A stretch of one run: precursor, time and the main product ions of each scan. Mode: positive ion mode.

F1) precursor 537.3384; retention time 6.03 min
above 50% of base peak:
108.0470 199.1013 214.8735 353.0749 357.1503 371.1892 401.0916 444.0959 477.8230 534.3563

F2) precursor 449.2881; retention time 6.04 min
above 50% of base peak:
449.2856
4-15%:
135.0040 155.0617 157.0109 275.9577 331.1080 351.1328 387.1834 423.1795 437.1732

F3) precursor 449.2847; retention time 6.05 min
above 50% of base peak:
449.2908
15-50%:
156.0771 226.0194 236.9903 271.8042 351.1301 366.1640 377.1974 405.1610 419.1747

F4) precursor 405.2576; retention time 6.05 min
above 50% of base peak:
405.2621
15-50%:
127.0358 128.0563 132.9789 133.0203 133.0673 158.9221 246.0560 283.2506 285.2964

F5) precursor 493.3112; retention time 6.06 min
above 50% of base peak:
357.1462 493.3142
15-50%:
144.1762 152.9942 203.0497 242.9935 243.1145 371.1779 432.2972 437.2024

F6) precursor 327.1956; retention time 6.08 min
above 50% of base peak:
105.0701 125.0938 203.1575 225.1435 325.1664
15-50%:
209.1011
4-15%:
300.7977

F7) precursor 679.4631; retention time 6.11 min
above 50% of base peak:
679.4561
15-50%:
262.1618 317.1765 355.1608 357.1395 372.1636 387.1557 421.2162 427.1066 502.1446

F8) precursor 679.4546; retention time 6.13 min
above 50% of base peak:
236.9165 356.9859 371.1493 372.8050 394.8891 423.1954 443.9151 574.0258 580.8747 638.2487

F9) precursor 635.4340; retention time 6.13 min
above 50% of base peak:
635.4337
15-50%:
126.8876 219.8794 226.9507 278.2136 288.0729 371.1740 457.9295 555.9403 633.5309

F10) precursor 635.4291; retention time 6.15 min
above 50% of base peak:
635.4383
15-50%:
174.9932 297.1082 358.1639 361.8724 367.1505 500.1616 505.1504 531.3602 586.7657

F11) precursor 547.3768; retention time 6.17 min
above 50% of base peak:
547.3790
15-50%:
158.9646 208.9253 220.9343 229.9198 232.9112 247.9200 350.8454 360.8396 401.8250

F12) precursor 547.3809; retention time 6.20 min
above 50% of base peak:
547.3869
15-50%:
123.1203 158.9647 264.0828 309.2791 357.1508 362.8956 371.1699 419.1845 498.3786

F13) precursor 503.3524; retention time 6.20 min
above 50% of base peak:
503.3530
15-50%:
156.9410 168.0005 168.0186 275.1514 371.1581 431.9080 455.3185 460.1985 479.1986

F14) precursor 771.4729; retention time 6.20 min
above 50% of base peak:
161.0139 184.1057 184.8978 207.0024 283.1119 287.1584 390.9481 417.8774 423.1383 430.9075

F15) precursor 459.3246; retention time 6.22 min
above 50% of base peak:
175.0328 203.0977 219.8618 221.1859 239.9715 338.1747 357.2606 390.8299 415.1436 441.1561

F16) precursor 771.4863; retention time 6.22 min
above 50% of base peak:
771.4840
15-50%:
184.1110 208.8908 259.1188 343.1523 373.1702 402.1603 430.9239 523.2753 555.8607

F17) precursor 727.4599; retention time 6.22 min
above 50% of base peak:
727.4669
15-50%:
255.1581 271.1153 292.8865 357.1515 358.8914 359.2195 371.1638 391.1880 723.9646

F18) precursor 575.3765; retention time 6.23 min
above 50% of base peak:
233.2090 575.3774
15-50%:
156.9459 220.9373 280.9592 305.0999 317.9709 369.9399 385.1844 424.1501

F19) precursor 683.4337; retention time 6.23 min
above 50% of base peak:
683.4338
15-50%:
199.0983 257.1414 262.8390 336.1172 355.2133 388.2137 399.2002 413.2398 584.9690

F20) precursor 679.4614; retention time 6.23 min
above 50% of base peak:
157.1006 340.8813 371.1657 415.1801 435.0157 679.4647
15-50%:
189.1246 300.8802 517.3506 677.4844

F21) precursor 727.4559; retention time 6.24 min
above 50% of base peak:
727.4661
4-15%:
133.9768 200.0995 243.9561 373.1595 448.3969 612.5720 642.3790 700.4460 724.6934

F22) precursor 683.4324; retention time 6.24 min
above 50% of base peak:
683.4324
4-15%:
243.1175 271.1514 288.9318 361.9749 375.2263 388.8769 419.2214 484.2003 611.3362

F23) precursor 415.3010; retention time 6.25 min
above 50% of base peak:
415.3052
15-50%:
140.9135 165.0060 261.8236 295.1938 298.2863 310.2530 373.1204 373.1604 373.2896

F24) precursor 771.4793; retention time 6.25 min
above 50% of base peak:
171.0663 421.2449 771.4810
15-50%:
137.0560 197.9794 215.0806 243.1082 278.9213 294.8758 362.8653

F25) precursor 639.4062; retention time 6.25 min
above 50% of base peak:
639.4092
15-50%:
133.9883 171.1001 216.9235 224.9135 227.1338 361.1764 381.1133 553.2762 553.3079

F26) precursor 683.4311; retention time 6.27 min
above 50% of base peak:
683.4298
4-15%:
129.9823 160.9962 205.9756 278.8748 311.1823 331.1984 348.1850 371.1620 597.3239

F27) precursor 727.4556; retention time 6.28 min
above 50% of base peak:
727.4492
15-50%:
227.1247 274.1453 318.8695 425.2659 541.2611 574.8275 636.5206 642.3234 655.3738

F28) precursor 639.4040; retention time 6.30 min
above 50% of base peak:
639.4114
15-50%:
301.1396
4-15%:
155.0714 179.9007 259.1154 263.0741 279.0591 371.0967 371.1766 553.2820

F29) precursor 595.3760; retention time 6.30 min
above 50% of base peak:
595.3821
4-15%:
156.1838 199.0901 201.0633 233.2666 317.1163 360.0308 469.2316 509.2715 549.3709

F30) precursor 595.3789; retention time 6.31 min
above 50% of base peak:
595.3785
4-15%:
134.0712 171.0630 303.1492 315.1202 317.1187 408.2057 437.1894 523.2690 541.2516

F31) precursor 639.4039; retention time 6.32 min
above 50% of base peak:
639.4048
15-50%:
182.9058 200.8631 252.1182 257.0787 275.1479 283.2658 359.1950 375.2030 415.0543

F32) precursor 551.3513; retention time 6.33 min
above 50% of base peak:
551.3549
4-15%:
142.0562 144.0470 184.1074 199.0931 272.1518 383.1596 427.1969 465.2426 466.2339

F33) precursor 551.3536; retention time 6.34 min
above 50% of base peak:
551.3572
4-15%:
188.9445 199.0963 215.0911 218.0772 243.1176 303.0734 365.2314 466.2517 534.6371

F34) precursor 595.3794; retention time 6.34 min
above 50% of base peak:
595.3820
15-50%:
171.0675 371.1685 443.2157 576.8243
4-15%:
214.1215 243.1238 294.2543 315.1772 380.1040

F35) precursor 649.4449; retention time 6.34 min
above 50% of base peak:
142.9409 217.1201 327.7701 371.1625 374.2133 455.1786 482.3192 535.1619 553.6065 555.2468

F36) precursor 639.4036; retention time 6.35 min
above 50% of base peak:
639.4030
15-50%:
213.1150 246.2372 284.2586 302.1420 363.1841 371.1676 529.0923 604.7405 637.3549

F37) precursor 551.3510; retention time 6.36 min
above 50% of base peak:
551.3566
15-50%:
142.0643 144.0496 195.9489 241.1789 415.8380 549.3347
4-15%:
222.8975 247.9330 249.0091

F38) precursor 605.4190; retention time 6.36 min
above 50% of base peak:
605.4233
4-15%:
128.9532 134.0899 290.8467 340.2500 371.1662 379.3324 411.1472 508.8172 511.1184

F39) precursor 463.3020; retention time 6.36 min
above 50% of base peak:
463.3066
15-50%:
133.0846 145.9358 187.0695 217.1876 244.9179 300.9566 337.1716 343.8131 377.1995

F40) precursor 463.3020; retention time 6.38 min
above 50% of base peak:
463.3008
15-50%:
377.1966 419.1649
4-15%:
98.9614 127.0392 155.0691 215.0835 238.9921 246.1183 362.9487

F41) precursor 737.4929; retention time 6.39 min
above 50% of base peak:
737.5001
15-50%:
176.1062 254.8975 363.0549 371.1852 381.1949 391.1842 422.1277 490.7611 617.8987

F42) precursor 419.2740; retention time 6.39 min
above 50% of base peak:
419.2749
15-50%:
149.0208 184.8843 185.9466 264.9601 315.1981 343.2409 347.9065 417.2430
4-15%:
381.0511

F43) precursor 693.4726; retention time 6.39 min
above 50% of base peak:
693.4796
4-15%:
371.1703 395.2177 434.8497 516.2875 582.9780 602.5347 623.4423 671.9907 688.3621

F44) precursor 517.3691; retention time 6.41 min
above 50% of base peak:
517.3712
4-15%:
256.2305 307.8595 349.1808 350.1783 370.3036 413.4744 423.2118 431.4528 492.0138

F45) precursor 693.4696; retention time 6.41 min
above 50% of base peak:
693.4736
4-15%:
145.0616 197.1177 313.2539 371.1683 468.8461 470.9861 559.7951 599.7382 639.0283

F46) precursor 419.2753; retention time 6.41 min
above 50% of base peak:
419.2747
15-50%:
155.9650 216.8705 217.9270 254.1480 312.6976 333.1643 365.1092 397.7578 417.3728

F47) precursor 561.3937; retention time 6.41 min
above 50% of base peak:
131.0646 133.0821 243.1142 251.1741 283.2591 369.2740 372.1711 373.1816 517.4093 542.9476

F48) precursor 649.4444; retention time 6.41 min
above 50% of base peak:
649.4503
4-15%:
214.1212 309.1844 333.9022 371.1540 395.2689 436.9688 602.3096 640.7149 641.8691

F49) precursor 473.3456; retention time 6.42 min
above 50% of base peak:
473.3410
15-50%:
222.9714
4-15%:
116.0559 200.0627 203.0665 220.9343 266.7188 278.1804 296.7755 306.1298

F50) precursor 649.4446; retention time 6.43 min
above 50% of base peak:
649.4478
4-15%:
180.9809 200.9280 213.0828 217.0817 270.9810 371.1676 394.8418 578.6226 619.7107

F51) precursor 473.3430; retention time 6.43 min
above 50% of base peak:
473.3456
15-50%:
164.1455 165.0136 207.0252 267.8741 269.2211 286.1541 325.1123 365.1512 392.2044

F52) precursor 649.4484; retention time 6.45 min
above 50% of base peak:
649.4493
15-50%:
245.9247 277.1589 317.0948 347.1680 365.1473 371.1582 385.1765 604.3875 647.2305

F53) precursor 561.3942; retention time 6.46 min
above 50% of base peak:
561.3962
4-15%:
121.0596 123.1092 201.1509 225.0776 225.1702 371.3615 409.2158 483.2064 484.0818

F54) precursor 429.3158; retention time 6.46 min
above 50% of base peak:
429.3172
15-50%:
239.0843
4-15%:
100.8992 111.1222 121.9350 185.1333 261.1347 279.7067 281.0793 427.2381

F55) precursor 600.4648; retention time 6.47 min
above 50% of base peak:
172.0334 175.9609 177.1033 264.9308 362.0126 372.1635 511.2841 548.8069 564.3818 598.3889

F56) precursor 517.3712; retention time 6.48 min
above 50% of base peak:
517.3730
4-15%:
129.9936 251.1516 288.9214 381.1868 390.1531 406.1974 472.4860 505.3293 515.4055

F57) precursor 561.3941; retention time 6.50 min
above 50% of base peak:
561.3928
4-15%:
184.8895 239.8819 253.9512 255.1738 371.1733 451.8463 517.6128 540.5661 551.9910

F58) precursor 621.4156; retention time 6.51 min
above 50% of base peak:
621.4095
15-50%:
218.9300 231.0013 323.2128 335.3911 339.1560 384.3798 387.1318 458.8242 619.4508

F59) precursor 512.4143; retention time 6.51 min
above 50% of base peak:
152.9521 157.0780 184.8895 244.2263 306.9555 332.7900 339.2220 358.2127 371.1618 505.3202

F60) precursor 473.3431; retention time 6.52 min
above 50% of base peak:
473.3441
4-15%:
116.0569 191.0647 235.0636 269.1524 279.6961 295.9977 389.2142 446.8175 448.7506

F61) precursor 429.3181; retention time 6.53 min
above 50% of base peak:
429.3203
4-15%:
138.9897 309.2824 311.2975 326.2508 335.3621 371.1773 376.3604 379.2425 413.1830

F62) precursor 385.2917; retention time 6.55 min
above 50% of base peak:
106.0680 228.1999 270.1560 324.3234 380.7948
15-50%:
185.8843
4-15%:
185.9874

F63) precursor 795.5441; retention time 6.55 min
above 50% of base peak:
795.5342 795.5450
15-50%:
156.9435 216.9323 254.0911 332.9539 347.1385 371.1669 450.8912 675.4676

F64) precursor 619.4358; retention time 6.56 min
above 50% of base peak:
371.1700 619.4398
15-50%:
200.8576 243.9530 356.0091 386.1696 499.2410 606.3760 616.0499 616.5617

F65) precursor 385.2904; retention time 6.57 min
above 50% of base peak:
385.2936
15-50%:
111.9799 127.0402
4-15%:
134.0321 189.1001 207.0625 247.8668 301.7648 331.2527 331.9485

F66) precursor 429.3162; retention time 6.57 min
above 50% of base peak:
429.3198
15-50%:
254.9642 311.2914 371.1715
4-15%:
176.9365 222.1164 242.2245 330.1849 335.0562 372.1695

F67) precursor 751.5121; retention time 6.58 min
above 50% of base peak:
751.5209
15-50%:
171.0064 238.9275 242.9126 256.8523 270.9777 350.8939 383.1364 510.7939 654.7362

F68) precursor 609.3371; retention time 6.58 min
above 50% of base peak:
149.0465 226.9538 229.1690 278.2104 333.9070 424.2813 434.8746 572.7155 606.3808 606.4556

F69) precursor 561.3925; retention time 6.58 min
above 50% of base peak:
129.9891 253.8848 310.3055 433.8293 478.9502 561.3961
15-50%:
167.9954 246.8995 289.1584 368.2346

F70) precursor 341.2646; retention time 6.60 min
above 50% of base peak:
163.1474 235.1186 240.2297 255.2280 324.9866
15-50%:
313.6839

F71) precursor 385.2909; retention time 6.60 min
above 50% of base peak:
385.2932
15-50%:
309.2125 324.3447
4-15%:
95.0992 136.0837 182.0562 287.2729 293.0466 306.7570 310.2143

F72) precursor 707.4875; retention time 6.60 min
above 50% of base peak:
707.4886
4-15%:
107.9663 246.0870 310.2205 341.1716 348.1848 371.1574 376.2910 396.3424 601.6309

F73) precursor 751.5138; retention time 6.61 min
above 50% of base peak:
226.9432 429.2604 482.8521 685.4406 751.5185
15-50%:
175.0328 259.9492 339.1673 350.9050 372.8896

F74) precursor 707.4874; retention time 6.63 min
above 50% of base peak:
707.4866
15-50%:
298.8742
4-15%:
294.8585 312.9687 323.1807 352.1663 439.0849 460.7791 464.1218 705.2472

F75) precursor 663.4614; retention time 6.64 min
above 50% of base peak:
663.4661
4-15%:
267.1611 289.3039 302.2316 345.8231 395.7954 481.2672 482.2881 596.9924 605.7779

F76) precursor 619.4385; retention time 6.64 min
above 50% of base peak:
619.4370
4-15%:
314.8518 341.1642 390.8770 437.2429 469.2557 471.2757 514.7643 524.6055 578.3735

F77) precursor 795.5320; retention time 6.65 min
above 50% of base peak:
151.0016 248.9301 286.2146 327.9103 429.1285 575.1328 622.7813 696.7159 724.8002 727.3906

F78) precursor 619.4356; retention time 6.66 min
above 50% of base peak:
619.4398
4-15%:
230.2000 273.8288 294.9302 311.1227 335.1871 437.2411 456.3379 544.8970 616.3950

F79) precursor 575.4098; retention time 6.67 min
above 50% of base peak:
575.4135
4-15%:
113.9174 135.0038 216.9203 301.1321 392.9099 446.4472 505.1592 505.4724 573.7205

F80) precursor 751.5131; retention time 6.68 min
above 50% of base peak:
751.5228
15-50%:
129.9913 158.9645 233.0417 352.8762 354.3695 456.1338
4-15%:
101.0912 433.9948 436.0039

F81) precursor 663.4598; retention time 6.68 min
above 50% of base peak:
663.4653
15-50%:
158.0148 281.1359 301.1529 331.2415 378.9363 400.2146 553.1233 576.6226 629.4045

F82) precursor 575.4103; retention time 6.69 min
above 50% of base peak:
575.4145
4-15%:
235.1337 393.2085 414.0085 511.8374 537.7932
below 4%:
128.9563 265.9812 344.2036 566.1132

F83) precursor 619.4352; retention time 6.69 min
above 50% of base peak:
619.4335
15-50%:
186.9520 191.9101 214.9781 255.0974 275.0949 323.3917 338.1085 437.8260 583.3714

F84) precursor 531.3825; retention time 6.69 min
above 50% of base peak:
531.3885
15-50%:
329.2449
4-15%:
144.0875 250.1782 311.0945 440.0861 447.6843 485.8478 509.2201 523.0427

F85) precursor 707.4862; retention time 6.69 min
above 50% of base peak:
707.4874
4-15%:
275.9605 357.1587 369.2508 454.8636 464.8936 477.8352 661.4524 670.8553 684.4191

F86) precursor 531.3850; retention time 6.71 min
above 50% of base peak:
531.3857
4-15%:
140.1359 184.8921 237.1154 349.1786 350.9648 363.1909 365.3371 399.8521
below 4%:
326.0780

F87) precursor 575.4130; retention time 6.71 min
above 50% of base peak:
575.4081
15-50%:
135.0061 189.0150 220.9282 231.0950 242.8424 264.9694 291.9740 314.2513 376.3176

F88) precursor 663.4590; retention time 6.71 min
above 50% of base peak:
663.4662
15-50%:
311.3051
4-15%:
184.8786 291.8584 381.2254 385.1605 440.8295 471.1023 551.3130 556.4421

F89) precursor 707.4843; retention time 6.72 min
above 50% of base peak:
142.9382 200.9475 216.9261 226.1356 231.1313 367.2008 370.2190 422.7488 425.8976 564.7122

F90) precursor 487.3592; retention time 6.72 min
above 50% of base peak:
487.3585
15-50%:
195.0662
4-15%:
167.0780 181.1226 192.9980 217.9268 322.8585 343.7137 401.1785 433.9531

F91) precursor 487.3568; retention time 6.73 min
above 50% of base peak:
487.3634
4-15%:
213.0129 213.1116 307.9221 322.1045 371.6988 414.2110 419.1840 469.0139 485.2908

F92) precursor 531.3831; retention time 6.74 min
above 50% of base peak:
531.3831
15-50%:
117.0723 117.0916 129.9890 161.0213 374.9059
4-15%:
303.8112 328.1047 343.2737 511.3962

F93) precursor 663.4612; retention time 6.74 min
above 50% of base peak:
663.4678
4-15%:
226.9535 298.8603 311.2525 358.8496 377.1792 385.1645 396.1872 517.1284 658.4942

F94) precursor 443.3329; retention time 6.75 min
above 50% of base peak:
443.3313
15-50%:
394.2761
4-15%:
208.0888 311.2877 331.1980 346.8081 357.7947 394.3195 403.9221 441.3221

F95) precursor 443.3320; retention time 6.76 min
above 50% of base peak:
443.3363
4-15%:
123.9676 141.9454 158.0650 211.8005 216.1853 261.1154 262.1456 293.3295 423.0727

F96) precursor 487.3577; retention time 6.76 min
above 50% of base peak:
487.3603
15-50%:
154.9377 226.9027 233.1695 274.0101 286.1911 305.1604 450.7684 485.3965 485.7842

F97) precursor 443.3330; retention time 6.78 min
above 50% of base peak:
443.3345
15-50%:
125.0981 359.1892 417.2305
4-15%:
129.0648 225.1313 255.0658 345.8378 427.4766 436.0872

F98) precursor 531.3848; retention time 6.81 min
above 50% of base peak:
531.3852
4-15%:
123.1194 152.9941 257.1427 461.5616 517.8988
below 4%:
124.1140 179.0849 184.8978 350.0668

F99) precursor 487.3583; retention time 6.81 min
above 50% of base peak:
487.3606
4-15%:
129.9937 160.1136 205.1110 233.1878 254.1387 385.2115 401.1639 467.4641 474.4874

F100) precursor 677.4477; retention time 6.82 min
above 50% of base peak:
175.0329 184.8897 241.2807 352.9364 428.7866 452.8459 461.1127 508.7987 620.4246 642.1823

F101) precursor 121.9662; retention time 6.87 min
above 50% of base peak:
107.0696
15-50%:
106.0646 108.0780 109.0174

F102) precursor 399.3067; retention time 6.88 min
above 50% of base peak:
399.3083
4-15%:
133.0729 154.8857 160.9785 222.2825 267.7372 322.8088 324.0939 332.7576 369.1786

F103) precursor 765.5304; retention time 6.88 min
above 50% of base peak:
765.5234
15-50%:
273.1917 370.1313 375.3110 385.1805 398.0875 467.1627 639.3204 738.3986 763.5086

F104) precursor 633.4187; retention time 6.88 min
above 50% of base peak:
633.4196
15-50%:
188.9769 302.8963 345.1683 370.8247 405.2155 410.8036 444.2634 447.3479 631.3288

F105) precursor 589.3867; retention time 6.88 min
above 50% of base peak:
589.3938
15-50%:
287.1212 354.2236 373.3971 376.7468 495.3084 499.3075 508.8523 586.3851 587.3880

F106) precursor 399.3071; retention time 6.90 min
above 50% of base peak:
399.3076
4-15%:
97.0952 161.9319 190.7925 199.9924 242.1594 283.2570 284.2751 386.3415 396.4649

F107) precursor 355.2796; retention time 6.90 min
above 50% of base peak:
99.0604 107.9663 133.0637 235.1278 353.3177
15-50%:
141.1049 237.1770 296.1964 336.3143 352.0804

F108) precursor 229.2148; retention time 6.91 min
above 50% of base peak:
183.0997
15-50%:
215.1444
4-15%:
142.2325

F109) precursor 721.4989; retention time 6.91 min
above 50% of base peak:
721.5062
15-50%:
135.0047 190.1003 249.1186 312.2860 381.2958 386.1811 394.8892 407.7556 617.4533

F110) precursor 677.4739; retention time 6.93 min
above 50% of base peak:
677.4786
4-15%:
129.9846 187.8923 243.1330 266.9791 268.9535 281.1396 387.1876 393.8144 643.9034

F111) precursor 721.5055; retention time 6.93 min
above 50% of base peak:
106.9492 162.0359 301.1463 323.8504 410.9209 718.1555 721.5012
15-50%:
229.2323 591.1472 621.8036

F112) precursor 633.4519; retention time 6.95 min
above 50% of base peak:
633.4574
4-15%:
273.0623 276.1991 290.1749 292.9310 301.1498 311.1407 374.3056 604.6768 614.3716

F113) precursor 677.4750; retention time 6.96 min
above 50% of base peak:
677.4791
15-50%:
267.9036 283.2259 298.8264 324.1228 353.2731 540.9373 553.1194 610.7411 675.3851

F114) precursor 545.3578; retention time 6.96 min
above 50% of base peak:
149.0198 208.1667 238.9153 255.1996 273.1512 284.2887 288.9184 328.7870 448.8229 488.3173

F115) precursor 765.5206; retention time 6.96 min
above 50% of base peak:
765.5319
15-50%:
437.1232 635.5170
4-15%:
268.9438 269.0091 283.2661 300.1525 309.0483 315.1205 361.0403

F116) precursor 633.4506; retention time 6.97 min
above 50% of base peak:
633.4517
15-50%:
184.8870
4-15%:
132.9949 140.9679 293.8275 324.9474 396.7228 447.2598 555.2606 616.7961

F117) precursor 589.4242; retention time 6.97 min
above 50% of base peak:
589.4301
15-50%:
394.2095 575.3671
4-15%:
160.9937 162.9391 238.9645 371.1700 393.1906 441.2943 492.8048

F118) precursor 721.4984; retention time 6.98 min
above 50% of base peak:
721.5060
4-15%:
200.8717 255.2345 369.8176 374.1015 378.8128 410.9128 417.9589 521.1652 528.7076

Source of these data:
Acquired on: maXis
Preparation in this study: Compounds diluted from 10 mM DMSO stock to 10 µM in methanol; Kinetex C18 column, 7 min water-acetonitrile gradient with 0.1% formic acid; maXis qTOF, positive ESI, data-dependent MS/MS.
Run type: standard
Method: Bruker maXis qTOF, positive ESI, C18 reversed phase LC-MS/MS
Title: NIH Natural Products Library
Accession: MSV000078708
